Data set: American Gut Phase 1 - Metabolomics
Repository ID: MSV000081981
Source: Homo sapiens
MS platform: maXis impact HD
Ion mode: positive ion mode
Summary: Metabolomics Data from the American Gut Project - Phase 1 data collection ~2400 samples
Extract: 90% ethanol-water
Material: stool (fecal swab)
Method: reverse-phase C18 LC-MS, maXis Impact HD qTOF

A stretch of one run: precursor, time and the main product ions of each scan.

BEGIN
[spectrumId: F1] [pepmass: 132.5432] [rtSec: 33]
129.0285/4.9|122.0198/7.1|118.9816/3.4|86.0966/100.0
END

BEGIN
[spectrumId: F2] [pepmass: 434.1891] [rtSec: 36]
434.1884/100.0|432.1618/9.5|403.8595/11.2|395.1855/13.8|392.1707/8.6|352.1241/9.2|
308.9558/11.8|274.1010/9.2|240.1713/9.9|236.9197/8.9|234.0703/8.9|228.1299/11.5|
200.0409/12.2|184.1085/9.2|169.0970/29.0|140.0662/11.2|130.0327/12.5|111.0464/9.2
END

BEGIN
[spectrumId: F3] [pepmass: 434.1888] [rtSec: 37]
434.1904/100.0|432.1746/5.2|354.0209/6.7|353.1080/5.6|323.1537/5.5|316.1829/3.0|
311.0368/3.2|257.1963/3.5|240.1691/3.3|224.0910/3.0|215.1995/6.0|202.0749/3.6|
174.9997/2.9|169.0980/14.1|167.1151/2.9|140.0702/2.9|132.0985/3.1|127.0888/6.7
END

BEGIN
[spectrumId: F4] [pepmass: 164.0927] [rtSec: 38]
164.0950/100.0|151.0282/10.3|147.0779/5.3|136.0745/9.1|135.9527/8.5|131.0166/10.0|
120.0776/27.6|117.0677/7.5|113.0062/11.9
END

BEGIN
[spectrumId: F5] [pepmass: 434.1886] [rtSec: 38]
434.1897/100.0|419.1272/4.3|406.1955/7.4|373.2068/4.2|350.2092/4.3|324.1030/4.6|
306.1336/4.4|272.1428/7.3|271.1719/5.9|235.0529/5.5|201.0674/8.6|183.1079/4.2|
169.0969/10.7|153.1019/12.0|137.9832/4.2|127.0879/11.7|116.0498/4.6|112.1159/4.4
END

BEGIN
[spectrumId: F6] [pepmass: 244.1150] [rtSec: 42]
244.1157/100.0|238.0279/8.5|230.0846/5.1|214.9331/5.3|212.0771/9.0|202.9963/6.5|
184.1696/6.0|182.0734/8.1|167.0864/6.9|166.0847/22.9|158.0913/7.4|146.0497/5.1|
140.0714/5.5|127.0477/18.2|120.0789/16.9|108.0443/9.7|97.0565/4.8
END

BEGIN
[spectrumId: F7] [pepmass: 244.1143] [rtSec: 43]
244.1159/100.0|233.0769/3.4|223.0796/4.8|216.9991/5.0|215.9850/4.6|202.0702/3.4|
200.0381/5.0|198.1142/5.0|191.0192/4.2|166.0848/33.1|164.0443/6.0|151.0201/4.0|
147.0931/3.2|130.0502/6.5|127.0504/10.5|121.0804/7.3
END

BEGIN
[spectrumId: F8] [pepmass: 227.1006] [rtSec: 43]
227.1026/100.0|225.1229/14.4|209.0935/81.5|207.9713/11.4|202.0398/10.4|181.0965/51.7|
181.0499/13.1|180.0997/9.7|180.0730/13.4|173.1082/10.7|166.0890/11.4|154.0824/8.1|
152.0662/8.4|150.0067/9.7|145.0605/9.4|127.9755/9.4|120.0794/8.1|81.0674/9.7
END

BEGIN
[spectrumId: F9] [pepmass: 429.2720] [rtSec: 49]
429.2711/100.0|427.2172/11.3|412.0779/8.0|409.0873/7.8|383.4342/7.1|353.0469/5.6|
349.0864/5.8|333.9746/8.4|332.2142/6.0|292.0436/5.3|249.0896/5.8|228.1444/5.6|
227.1372/12.7|221.1321/5.3|182.0764/6.4|117.0726/4.9|116.0710/8.4|84.0821/7.6
END

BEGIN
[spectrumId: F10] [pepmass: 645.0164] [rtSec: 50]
642.2317/48.0|642.0054/80.0|641.5049/46.0|626.1841/44.0|622.0569/92.0|602.6229/68.0|
602.0271/44.0|599.0854/48.0|582.0112/54.0|575.8977/74.0|556.0695/58.0|531.0917/74.0|
512.0424/72.0|511.0228/58.0|350.1493/78.0|320.7782/50.0|318.1034/48.0|286.0272/100.0
END

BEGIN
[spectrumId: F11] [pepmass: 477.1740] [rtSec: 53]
477.1732/100.0|441.0496/10.5|439.0173/7.9|381.0790/9.2|294.0819/13.6|276.0759/44.8|
258.0763/8.6|249.0505/9.2|242.1063/10.8|236.0826/15.2|219.0430/11.7|218.0659/34.3|
202.1085/7.9|193.0156/8.9|192.0255/8.9|164.0210/8.9|152.9706/11.1|127.9997/8.3
END

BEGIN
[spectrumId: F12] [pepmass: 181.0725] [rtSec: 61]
181.0755/100.0|157.9727/5.1|157.0778/10.0|141.9590/8.7|139.9774/9.6|138.0669/30.2|
113.9091/5.1|84.9566/9.3
END

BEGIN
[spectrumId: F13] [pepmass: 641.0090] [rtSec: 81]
640.9999/86.1|622.7156/77.8|603.0275/44.4|602.1549/55.6|602.0230/100.0|580.0214/75.0|
572.6511/66.7|565.0768/66.7|537.0195/80.6|519.9684/50.0|509.0506/44.4|487.0335/91.7|
465.9731/77.8|464.0637/55.6|399.1121/61.1|353.9588/75.0|290.9285/55.6|204.9696/61.1
END

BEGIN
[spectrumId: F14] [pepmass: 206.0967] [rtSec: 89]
189.0761/15.8|188.9402/7.0|188.0693/100.0|183.1725/5.6|166.1281/6.5|159.0933/7.9|
155.0800/6.7|147.0640/11.2|146.0594/57.7|144.0847/20.0|143.0719/7.4|132.0826/8.8|
125.0665/8.4|118.0619/17.2|117.0586/7.0|115.0548/5.3|109.0980/10.5|109.0530/5.6
END

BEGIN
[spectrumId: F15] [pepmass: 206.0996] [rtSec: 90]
189.0775/6.7|188.0711/100.0|180.9946/4.0|178.9822/4.3|170.0652/5.2|167.0286/4.7|
159.0931/3.6|149.1342/3.7|146.0608/24.2|144.0819/19.5|142.0667/6.6|132.0782/7.9|
125.9344/3.9|118.0658/11.8|117.0560/4.7|115.0501/3.9|114.9999/4.4|114.9714/3.6
END

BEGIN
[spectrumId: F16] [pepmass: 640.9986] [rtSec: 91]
641.0016/42.8|637.8444/67.3|622.0369/100.0|603.0291/77.5|602.0037/87.7|564.8436/42.8|
540.0010/69.4|520.9327/46.9|511.7967/44.9|497.7525/51.0|449.0396/77.5|417.1117/55.1|
396.4151/59.2|394.9756/49.0|381.0690/40.8|375.9544/42.8|351.1070/42.8|275.0196/44.9
END

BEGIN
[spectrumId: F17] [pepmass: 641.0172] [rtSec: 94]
613.2955/97.4|603.0547/65.8|601.9564/68.4|573.3827/89.5|570.1260/60.5|554.9474/81.6|
532.9251/65.8|521.9994/71.0|519.9711/79.0|502.2918/100.0|491.5455/84.2|454.1124/89.5|
440.9208/63.1|419.0809/86.9|370.1055/65.8|316.8731/63.1|271.1100/57.9|223.0009/79.0
END

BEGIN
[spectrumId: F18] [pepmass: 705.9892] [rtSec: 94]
705.9792/34.2|648.7623/6.1|646.0229/4.4|645.0202/18.1|644.0971/6.7|644.0051/100.0|
614.9633/8.9|602.0081/12.8|588.7217/5.0|572.9929/6.1|477.1545/6.7|461.9759/5.8|
407.8563/4.4|398.0332/5.3|341.8639/5.0|319.2076/6.7|301.0772/11.7|228.9735/9.7
END

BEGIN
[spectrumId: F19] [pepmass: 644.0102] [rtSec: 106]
644.0071/100.0|641.4966/12.5|641.0330/11.1|641.0001/10.9|640.5043/6.5|639.0445/7.6|
602.0133/13.4|601.8284/6.0|582.0142/8.1|528.4680/6.0|478.0017/6.7|471.0164/6.7|
410.0918/6.7|316.9395/7.2|291.0667/6.5|256.0756/6.0|247.9394/6.9|141.0725/9.5
END

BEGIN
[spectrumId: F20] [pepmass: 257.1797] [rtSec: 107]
240.1510/11.6|239.1487/100.0|195.1221/2.2|177.1109/7.2|151.0977/2.9|133.0855/20.5|
89.0595/24.0
END

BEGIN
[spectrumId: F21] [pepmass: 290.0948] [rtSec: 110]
290.0924/100.0|288.2245/30.2|273.1271/37.5|260.9293/22.9|242.0765/33.3|239.0267/25.0|
225.0212/34.4|202.1085/20.8|201.0989/21.9|177.0409/31.2|174.0879/38.5|153.0108/29.2|
146.0618/27.1|133.0181/67.7|130.0945/36.4|130.0513/29.2|129.1053/28.1|103.0522/27.1
END

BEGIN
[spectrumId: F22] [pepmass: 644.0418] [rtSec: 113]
641.5157/63.2|640.9999/100.0|602.0287/68.4|587.0079/56.1|563.0344/45.6|554.1091/45.6|
552.0245/45.6|507.9508/54.4|507.1123/45.6|501.9790/47.4|501.5137/45.6|477.1007/56.1|
463.0546/45.6|422.0905/43.9|402.0829/50.9|378.9246/42.1|197.1139/57.9|156.0622/42.1
END

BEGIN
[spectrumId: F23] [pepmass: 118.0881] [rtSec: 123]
118.0857/100.0|104.9400/10.7
END

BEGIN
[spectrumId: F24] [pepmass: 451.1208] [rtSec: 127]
451.1220/100.0|449.2656/2.7|449.1307/2.8|432.1636/3.0|410.0864/3.7|373.1943/2.7|
359.2511/4.8|343.1485/3.3|332.1537/2.6|331.1703/11.8|311.0692/3.7|281.1049/2.6|
261.0363/2.5|256.0328/3.0|239.0784/3.3|229.0626/3.2|195.0744/6.2|171.0607/2.7
END

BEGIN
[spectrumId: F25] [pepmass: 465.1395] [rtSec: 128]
465.1403/100.0|448.2453/11.2|432.8716/11.2|422.0569/11.5|412.0637/10.9|405.0171/10.9|
320.0915/15.5|290.1426/9.9|287.1497/11.5|255.0643/12.8|249.1490/10.9|238.0348/10.2|
230.0303/11.5|217.1179/11.5|210.1191/10.9|204.0618/10.2|116.0683/11.2|101.0632/10.9
END

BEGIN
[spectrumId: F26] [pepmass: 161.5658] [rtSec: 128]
159.0345/9.9|148.0551/95.5|145.0170/47.8|142.9969/11.7|139.0512/100.0|137.0131/18.9|
135.0525/13.5|127.1429/14.9|126.0444/82.5|119.0037/15.8|116.9881/12.6|113.0327/22.1|
104.0268/15.3|101.9498/10.4|100.9897/17.6|100.0261/10.4|93.0383/19.4|82.0192/9.9
END

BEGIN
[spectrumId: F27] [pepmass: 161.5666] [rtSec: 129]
148.0575/100.0|148.0237/10.5|147.0784/7.7|147.0518/10.5|146.0152/8.3|145.0160/24.1|
144.9927/15.1|143.0042/10.2|139.9776/8.6|139.0509/76.3|137.0116/8.0|135.0494/29.0|
126.0441/86.1|124.9934/7.7|116.9716/10.2|113.0336/17.0|104.0266/8.6|100.9937/22.5
END

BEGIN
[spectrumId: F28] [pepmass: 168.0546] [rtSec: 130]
168.0549/100.0|155.0430/2.6|148.0557/21.0|146.0400/6.4|145.0033/2.4|144.0022/3.7|
141.0481/2.4|139.0525/13.3|139.0002/3.0|135.1704/2.3|135.0467/3.4|134.9491/2.6|
126.0438/7.8|125.9847/2.7|117.0392/3.9|114.9711/2.2|102.9698/3.0|84.9591/8.1
END

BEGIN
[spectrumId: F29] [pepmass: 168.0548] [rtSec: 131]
168.0541/100.0|149.0551/3.1|148.0586/13.0|146.0410/9.6|139.0538/21.9|136.9956/3.3|
127.0462/4.8|126.0442/22.4|125.9876/2.5|121.9636/2.4|120.0054/3.8|113.0352/4.0|
107.0675/3.6|106.0455/3.6|105.0358/4.0|102.9728/2.6|84.9596/8.3|79.0556/3.7
END

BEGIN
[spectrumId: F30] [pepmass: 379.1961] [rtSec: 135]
379.1944/100.0|377.1436/12.9|369.1149/8.0|336.1431/9.1|334.1658/8.2|275.0958/8.2|
247.0829/8.2|239.0249/7.7|237.1186/7.7|211.1039/15.4|202.0926/8.0|194.1159/11.8|
184.0736/8.8|172.0979/8.8|162.0259/8.8|140.9825/8.5|136.0743/8.0|129.0925/11.5
END

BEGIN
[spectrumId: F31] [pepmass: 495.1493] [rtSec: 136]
495.1481/100.0|493.1790/3.6|460.2204/2.9|448.0892/4.3|438.1488/2.9|375.2018/11.2|
337.2060/5.6|337.0817/3.8|325.1801/3.1|291.1684/2.8|287.1401/4.6|265.0531/3.2|
235.0597/2.8|230.0747/2.8|216.1243/3.0|208.1031/2.8|198.1047/3.6|180.0983/8.0
END

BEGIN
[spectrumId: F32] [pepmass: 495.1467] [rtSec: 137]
495.1496/100.0|493.2517/2.2|480.9365/1.9|466.9736/2.2|458.1805/1.9|412.0481/1.6|
376.1955/2.1|375.1979/6.3|374.0320/1.7|359.1285/2.0|331.1739/2.0|329.1448/2.4|
302.0713/1.9|239.0858/2.5|194.0658/2.1|146.0997/1.8|142.9341/1.9|137.0570/1.7
END

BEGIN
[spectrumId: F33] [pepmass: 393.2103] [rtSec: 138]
393.2070/100.0|373.1170/6.1|358.0139/6.8|348.9985/5.9|324.0714/7.6|303.1480/6.5|
294.1115/7.0|286.1538/6.5|266.0724/6.1|245.0937/7.2|222.0514/7.2|212.1077/5.5|
197.0111/5.7|189.9345/5.3|151.0641/6.8|124.0738/6.3|110.0698/5.7|87.0923/5.7
END

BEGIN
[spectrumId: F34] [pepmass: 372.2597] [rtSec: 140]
372.2590/100.0|370.2224/7.3|351.1557/7.7|329.2239/9.1|328.2003/12.8|327.2002/94.0|
313.1895/6.9|268.9243/6.9|268.0904/6.8|233.0860/6.4|217.0890/6.0|195.0607/7.3|
193.9851/6.8|166.0826/5.8|160.0733/6.2|138.0275/6.0|133.0840/19.2|89.0613/6.9
END

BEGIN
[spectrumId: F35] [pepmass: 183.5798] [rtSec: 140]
181.0386/14.1|163.0284/28.6|162.0600/8.5|161.0647/100.0|159.9703/6.7|148.0605/12.1|
148.0284/5.0|147.0479/5.8|145.0132/5.9|141.9551/4.3|139.0520/38.8|126.0413/22.4|
124.9901/6.0|121.0087/4.0|118.9999/9.5|117.0366/6.0|115.0398/4.3|100.9900/11.3
END

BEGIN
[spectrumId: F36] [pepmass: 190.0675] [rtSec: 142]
190.0678/100.0|170.0952/2.9|166.9773/4.0|161.0645/55.0|156.0441/5.8|155.0478/5.8|
150.0951/4.8|148.0558/7.5|146.0483/2.6|144.0451/3.6|139.0514/15.3|133.0315/3.7|
127.0422/2.7|126.0421/9.5|125.9659/3.2|119.0011/4.0|106.0601/3.2|84.0459/5.6
END

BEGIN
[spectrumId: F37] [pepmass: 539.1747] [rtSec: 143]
539.1748/100.0|537.2292/8.2|531.6252/5.0|524.2144/5.2|449.1140/7.3|439.2415/10.3|
437.2402/10.6|435.2218/4.5|419.9823/5.6|419.2269/22.0|355.1452/5.2|290.9705/5.5|
283.1136/5.0|231.1147/6.7|214.1468/4.8|142.9368/4.8|127.9877/5.5|84.0431/5.2
END

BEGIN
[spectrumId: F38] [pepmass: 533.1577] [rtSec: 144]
533.1572/42.5|531.2045/3.7|515.1680/3.2|453.2127/6.6|451.2168/5.7|439.2351/3.7|
438.2404/24.4|437.2362/100.0|347.1402/4.2|334.0156/5.0|251.0796/4.0|243.1130/3.0|
236.0318/3.6|207.0558/6.5|179.7964/3.1|92.1244/3.5|81.0734/3.3|79.0203/3.1
END

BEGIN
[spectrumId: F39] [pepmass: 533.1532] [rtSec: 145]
530.2585/2.0|513.1937/2.0|453.1959/3.6|451.2135/3.6|438.4409/2.3|438.2411/17.8|
438.1660/2.3|437.2345/100.0|433.2863/2.3|417.9922/2.0|409.1674/2.6|348.1380/2.7|
251.0755/7.5|233.0706/4.7|215.0508/2.1|198.9915/2.0|167.0580/2.0|159.1102/2.2
END

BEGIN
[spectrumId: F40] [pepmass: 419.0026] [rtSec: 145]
419.0069/100.0|417.1737/6.7|308.9840/9.0|272.9630/7.0|243.1059/10.7|240.9852/7.0|
238.9824/23.2|236.9823/9.0|227.9897/7.7|226.9957/9.0|223.0152/7.5|221.0233/6.7|
219.0157/7.3|201.0029/11.6|198.9921/8.4|195.0840/7.8|163.0151/21.5|159.0005/6.8
END

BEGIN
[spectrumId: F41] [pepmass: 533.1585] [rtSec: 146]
533.1535/29.0|531.2733/5.3|531.2070/11.8|451.2134/4.0|439.2423/9.7|438.2383/16.3|
437.2388/100.0|278.0994/3.6|277.0973/5.1|251.0803/5.7|233.0710/4.7|211.1498/4.3|
207.0564/5.9|201.0609/4.8|163.0341/3.8|140.0707/6.7|84.0453/3.7|81.0362/4.6
END

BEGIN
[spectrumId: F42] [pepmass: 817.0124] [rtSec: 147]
793.7480/7.8|736.2935/6.8|699.8802/8.6|605.1511/9.7|422.9986/26.0|420.9968/48.5|
420.0145/6.8|419.9580/8.4|419.0034/100.0|417.4738/7.0|417.1492/6.3|415.1659/7.8|
401.0092/7.4|376.0619/7.6|298.9979/6.3|290.9923/10.1|258.0532/7.6|223.0149/10.1
END

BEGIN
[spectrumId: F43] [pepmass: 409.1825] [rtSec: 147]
409.1826/100.0|407.1888/42.8|407.1410/2.4|335.1198/2.1|327.1670/2.2|306.1327/2.1|
275.9009/2.1|270.0706/2.2|262.1363/2.3|259.0465/2.1|251.0629/2.1|244.1019/2.0|
206.0537/2.0|202.1473/2.2|193.0491/2.8|181.0792/2.1|143.0053/2.8|110.0926/2.0
END

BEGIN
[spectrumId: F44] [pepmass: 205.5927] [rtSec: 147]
190.0495/8.4|189.0424/12.3|183.0770/100.0|181.0376/38.2|174.0726/6.2|163.0280/21.2|
162.0641/8.7|161.8608/7.1|161.0650/63.7|158.1493/5.1|149.1304/5.3|148.0574/6.6|
146.0233/5.6|145.0160/17.3|139.0483/28.9|126.0424/11.2|119.0386/5.6|91.0240/5.9
END

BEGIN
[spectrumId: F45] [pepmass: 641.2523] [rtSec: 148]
373.2396/2.5|372.2316/17.7|371.2272/100.0|271.0312/13.5|221.1384/2.3|177.1120/14.0|
156.0108/13.5|134.0901/2.8|133.0854/25.5|89.0592/15.1
END

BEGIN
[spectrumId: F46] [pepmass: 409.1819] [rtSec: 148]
409.1823/100.0|407.1873/55.7|394.1822/1.8|365.1655/1.3|349.1799/6.0|342.1420/1.4|
302.9486/1.6|293.1146/1.5|277.0942/3.2|261.1365/1.6|240.1044/1.7|233.0655/3.3|
231.2321/1.3|218.1014/1.4|199.0929/1.3|167.0830/1.3|156.0089/1.4|154.0759/1.7
END

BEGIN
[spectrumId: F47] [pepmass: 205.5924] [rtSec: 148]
189.0430/29.0|183.0779/100.0|183.0306/4.6|181.0393/12.6|163.0284/23.3|162.0736/7.6|
161.0639/91.6|150.0272/3.5|148.0574/11.7|145.0167/19.5|139.0530/19.7|137.1345/4.2|
127.0079/3.6|126.0444/4.2|119.0027/5.9|113.0374/3.9|104.0327/4.0
END

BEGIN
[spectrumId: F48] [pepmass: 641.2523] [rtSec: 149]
373.2306/2.1|372.2308/18.8|371.2269/100.0|283.1725/2.0|271.0319/12.7|221.1368/2.6|
177.1133/8.9|156.0114/8.2|133.0855/18.7|89.0594/16.1
END

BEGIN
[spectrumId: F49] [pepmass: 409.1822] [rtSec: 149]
409.1849/20.4|407.1892/100.0|350.1875/2.4|349.1821/10.7
END

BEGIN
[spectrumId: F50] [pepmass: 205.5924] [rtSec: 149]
195.0520/8.1|189.0428/22.0|185.0770/7.2|184.0802/12.9|183.0781/100.0|174.9933/8.0|
163.0275/35.5|162.0646/7.3|161.0649/88.6|161.0139/6.9|155.9234/6.8|148.0569/12.9|
145.0162/36.0|143.9916/6.6|139.0525/37.4|126.1482/7.1|126.0440/9.3|109.1056/4.9
END

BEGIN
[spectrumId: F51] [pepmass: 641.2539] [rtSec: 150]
373.2276/2.1|372.2303/16.9|371.2282/100.0|273.0286/3.0|272.0297/2.8|271.0315/10.5|
221.1384/6.2|177.1118/9.5|156.0103/18.9|133.0855/23.3|89.0601/21.8
END

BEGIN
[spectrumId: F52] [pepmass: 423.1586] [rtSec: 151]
423.1569/83.5|421.2631/5.6|421.1672/100.0|363.1626/21.6|332.0194/2.6|323.0443/3.4|
321.1278/3.2|273.1224/3.4|251.0765/5.4|239.1595/3.5|236.0953/3.9|233.0702/4.2|
216.1015/3.1|207.0542/5.0|185.0484/2.5|177.1043/2.4|171.9118/3.9|137.0993/2.4
END

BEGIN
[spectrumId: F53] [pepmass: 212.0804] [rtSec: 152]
212.0794/100.0|195.1228/6.1|195.0519/8.5|190.0765/9.8|186.9588/7.7|184.9681/6.3|
183.1526/6.6|183.0785/15.1|174.0677/6.1|163.0268/6.6|162.0098/6.1|161.0639/18.8|
152.0608/8.7|151.1122/7.9|137.0570/7.9|135.0441/10.1|126.0425/7.9|117.0384/7.7
END

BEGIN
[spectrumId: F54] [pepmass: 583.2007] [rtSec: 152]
583.2023/100.0|581.2285/3.7|567.2751/5.1|562.2637/2.7|558.0910/2.6|550.1990/2.6|
483.2765/3.9|481.2620/4.5|465.2290/3.2|463.2538/9.9|387.0585/2.7|368.1072/2.8|
313.1604/3.6|284.3161/3.0|207.0682/2.7|195.0639/3.7|189.0493/4.4|153.0632/2.6
END

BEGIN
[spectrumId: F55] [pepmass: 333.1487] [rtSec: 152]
333.1498/100.0|331.1862/10.0|325.1263/8.0|321.0406/8.4|310.0431/7.4|293.0074/8.4|
287.1704/13.8|272.1939/7.8|208.0513/7.4|193.0886/6.2|176.0492/7.2|171.0594/6.0|
154.0560/6.4|148.1092/6.4|95.0486/7.4|93.0531/6.6|89.0594/7.4|84.0438/6.6
END

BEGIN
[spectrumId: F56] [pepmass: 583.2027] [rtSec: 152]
583.2039/100.0|559.0185/5.4|536.2501/6.3|528.0970/5.5|507.3734/6.3|504.3300/5.4|
503.1180/7.1|482.2670/5.4|481.2698/8.3|463.2599/8.9|400.1759/8.1|343.1888/8.3|
311.1667/5.5|207.0706/5.2|156.0865/5.4|154.0479/5.7|129.0900/5.2|108.9988/5.5
END

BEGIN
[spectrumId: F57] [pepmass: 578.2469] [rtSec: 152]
576.2300/4.2|571.0717/4.4|497.2337/6.4|496.2435/3.6|495.2387/9.2|495.1785/3.6|
483.2612/4.9|482.2672/19.9|481.2615/100.0|463.2465/4.5|443.5059/3.8|395.1229/4.0|
321.1485/3.8|297.0872/3.5|254.0726/3.8|251.0775/4.1|233.0733/6.3|228.1109/4.5
END

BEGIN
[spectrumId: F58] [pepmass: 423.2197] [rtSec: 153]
423.2192/100.0|421.2474/5.9|421.1689/93.4|406.1662/4.8|405.1712/6.5|387.1352/4.8|
363.1602/19.4|347.1300/5.1|335.0082/4.5|319.0141/4.9|313.1199/5.4|305.1554/7.7|
295.1198/5.6|270.0272/4.4|227.0751/7.7|171.1857/5.8|136.0795/5.2|129.0936/4.8
END

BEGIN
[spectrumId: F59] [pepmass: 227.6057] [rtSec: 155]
225.0637/9.6|207.0529/34.0|205.0902/100.0|205.0385/3.4|189.0425/15.7|183.0772/46.0|
181.0378/9.4|174.0739/10.3|163.0275/17.6|161.0645/45.0|148.0607/5.1|145.0179/28.5|
143.0021/3.0|139.0511/12.1|126.0454/3.4|89.0605/6.2
END

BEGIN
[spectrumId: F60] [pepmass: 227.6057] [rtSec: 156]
225.0656/5.4|207.0542/34.6|205.0906/100.0|205.0591/4.0|205.0406/4.2|196.0888/3.7|
189.0439/20.6|184.0866/5.6|183.0776/58.2|181.0367/18.9|163.0290/18.4|161.0642/43.6|
148.0564/7.0|145.0174/26.2|140.0553/5.2|139.0531/21.1|126.0415/3.8|89.0615/5.7
END

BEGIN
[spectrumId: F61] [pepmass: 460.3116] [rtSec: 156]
460.3069/100.0|458.2144/7.3|439.2120/7.2|419.1450/3.6|416.2556/8.9|415.2558/48.3|
415.2039/3.2|354.1171/3.1|353.1862/3.1|345.0531/3.2|327.2079/3.4|265.1586/3.1|
227.1060/3.6|204.1019/3.5|196.0975/3.8|177.1141/15.5|133.0856/12.4|89.0599/17.2
END

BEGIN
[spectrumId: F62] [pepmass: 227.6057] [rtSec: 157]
208.0553/9.6|207.0540/62.9|205.0901/100.0|205.0404/10.8|189.0419/23.3|187.0313/11.2|
183.0770/89.4|181.0406/8.6|166.8853/7.7|163.0289/19.5|161.0652/52.5|146.0182/8.2|
145.0198/13.0|144.9828/7.9|139.0515/20.9|133.9800/8.9|119.0000/9.6|81.9314/8.2
END

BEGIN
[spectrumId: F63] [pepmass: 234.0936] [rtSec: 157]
234.0936/100.0|221.0646/6.2|213.0748/5.3|212.0795/6.3|212.0504/5.9|205.0903/29.0|
183.0765/21.8|179.0039/5.3|174.0740/16.3|168.0542/8.3|163.0254/9.8|161.0679/19.8|
153.1286/5.4|148.0581/9.2|147.0380/5.7|146.0430/18.7|119.0828/5.9|108.0322/5.9
END

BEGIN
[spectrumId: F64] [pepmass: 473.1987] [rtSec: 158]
473.1946/100.0|453.1925/5.0|439.0360/3.9|418.1255/5.2|415.2492/4.6|361.1908/4.3|
344.6635/4.3|316.1235/4.1|299.0043/4.2|239.0863/4.1|216.0976/8.6|193.0516/4.6|
189.1099/4.1|155.0921/4.3|133.0855/7.3|132.0777/4.1|125.0199/4.2|118.0000/4.3
END

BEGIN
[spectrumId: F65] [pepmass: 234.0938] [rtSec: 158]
234.0922/100.0|225.8777/6.8|224.0143/6.8|217.1661/6.2|215.1111/8.1|205.0910/35.7|
183.0754/13.8|179.0035/6.2|175.0379/12.2|171.0502/7.6|161.0636/36.5|160.0873/6.8|
160.0402/8.9|155.0486/9.6|152.0614/7.3|147.0373/19.8|143.0100/6.8|138.8584/8.6
END

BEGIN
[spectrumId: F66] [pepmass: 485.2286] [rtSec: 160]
485.2276/3.1|483.2692/42.7|482.2656/100.0|468.2207/2.1|467.2189/8.7|424.2330/3.2|
423.2294/14.3|408.2047/2.4
END

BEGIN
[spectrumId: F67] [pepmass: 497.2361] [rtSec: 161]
497.2360/100.0|495.2416/17.9|494.1853/1.1|479.2322/1.5|458.1253/0.9|413.1652/0.9|
410.1161/1.1|349.1725/0.9|317.1937/0.9|301.1440/0.9|299.0739/1.2|281.1210/1.0|
271.2070/1.0|265.0998/1.0|250.2921/1.0|224.0747/1.0|153.0994/0.9|129.1059/0.9
END

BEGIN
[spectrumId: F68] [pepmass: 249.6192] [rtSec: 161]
233.0683/29.5|228.1031/4.7|227.1035/100.0|207.0535/43.7|205.0905/32.5|196.0843/4.7|
189.0437/12.9|187.0304/5.0|183.0784/45.7|181.0353/7.9|174.0744/9.6|163.0276/20.3|
161.0647/37.8|152.0586/5.3|145.0165/10.9|139.0514/5.5|126.0431/6.7|89.0591/6.5
END

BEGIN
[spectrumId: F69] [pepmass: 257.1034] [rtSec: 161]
257.1017/100.0|249.0409/30.5|235.0961/8.6|231.0310/21.9|227.0813/8.9|206.0188/12.0|
205.0116/11.5|204.0709/33.4|182.0594/14.4|179.1075/12.8|178.9991/14.9|160.9902/9.9|
160.0457/27.9|152.1524/11.5|147.0400/36.5|146.0527/9.4|126.1527/8.6|116.9651/9.7
END

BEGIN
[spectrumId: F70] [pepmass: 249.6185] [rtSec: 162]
234.0723/6.0|233.0709/32.9|227.1051/100.0|225.0654/6.8|218.1019/4.1|207.0547/40.3|
205.0915/29.5|205.0437/3.1|196.0857/4.4|189.0437/17.3|183.0776/20.7|181.0383/4.9|
174.0727/3.4|163.0284/26.1|161.0646/29.8|145.0162/17.3|139.0533/7.7|89.0581/4.6
END

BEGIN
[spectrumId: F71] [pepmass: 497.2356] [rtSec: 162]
497.2354/100.0|495.2399/80.0|437.2380/9.8
END

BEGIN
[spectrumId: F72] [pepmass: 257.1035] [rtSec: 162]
257.1016/100.0|240.1868/10.7|235.0776/20.8|232.0344/11.6|205.0154/54.7|204.0712/22.3|
194.0813/12.0|182.0596/28.3|180.0674/10.7|179.0007/24.2|176.9838/12.0|161.0622/14.8|
160.0472/10.7|156.1071/12.9|138.0332/41.8|117.9688/10.4|117.0619/11.3|89.0625/10.4
END

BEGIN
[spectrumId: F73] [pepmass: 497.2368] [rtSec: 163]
497.2397/17.2|495.2411/100.0|438.2390/2.4|437.2345/11.3
END

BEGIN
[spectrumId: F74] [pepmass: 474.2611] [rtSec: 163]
460.2838/14.2|459.2793/100.0|415.2544/3.2|371.2276/2.1|265.1642/3.1|221.1374/6.3|
177.1118/20.2|133.0857/37.2|103.0389/3.8|89.0597/33.3|87.0441/2.6
END
